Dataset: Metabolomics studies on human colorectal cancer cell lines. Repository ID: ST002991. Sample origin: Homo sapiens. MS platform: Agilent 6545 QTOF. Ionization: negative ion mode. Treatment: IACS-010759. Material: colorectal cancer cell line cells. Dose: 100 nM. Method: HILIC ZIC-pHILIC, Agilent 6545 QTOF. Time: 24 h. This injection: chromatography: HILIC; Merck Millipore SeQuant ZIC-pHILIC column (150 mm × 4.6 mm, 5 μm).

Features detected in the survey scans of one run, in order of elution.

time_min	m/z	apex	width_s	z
17.21	167.060	8.9e3	23	-
17.21	109.054	4.3e3	17	-
17.21	80.966	2.2e3	37	-
17.21	84.057	2.1e3	20	-
17.22	426.043	7.0e3	18	-
17.22	293.042	4.0e3	9	-
17.22	230.039	2.1e3	20	-
17.23	101.072	9.1e3	22	-
17.23	560.898	5.3e3	29	-
17.23	84.046	4.1e3	18	-
17.24	207.057	3.0e3	20	-
17.24	482.090	2.6e3	13	-
17.24	460.107	2.5e3	11	-
17.24	504.070	2.5e3	13	-
17.24	143.046	2.1e3	7	-
17.25	171.007	7.0e3	20	-
17.25	270.096	4.2e3	14	-
17.25	171.023	4.2e3	18	-
17.25	394.997	2.8e3	9	-
17.26	109.041	8.2e3	18	-
17.26	293.060	3.4e3	17	-
17.27	319.047	6.9e3	24	-
17.27	86.011	3.9e3	5	-
17.27	143.035	3.1e3	7	-
17.27	281.002	2.6e3	20	-
17.27	354.032	2.3e3	16	-
17.29	270.076	8.2e3	12	-
17.29	205.088	3.8e3	20	-
17.29	439.052	2.9e3	12	-
17.31	81.954	5.4e3	20	-
17.31	314.039	4.3e3	14	-
17.31	314.059	2.3e3	16	-
17.32	81.964	3.5e3	20	-
17.32	461.034	2.6e3	12	-
17.33	205.071	8.6e3	18	1
17.33	378.992	2.1e3	20	-
17.34	394.997	2.9e3	8	-
17.35	420.003	3.1e3	14	-
17.35	459.996	2.4e3	15	-
17.36	305.073	3.9e3	18	-
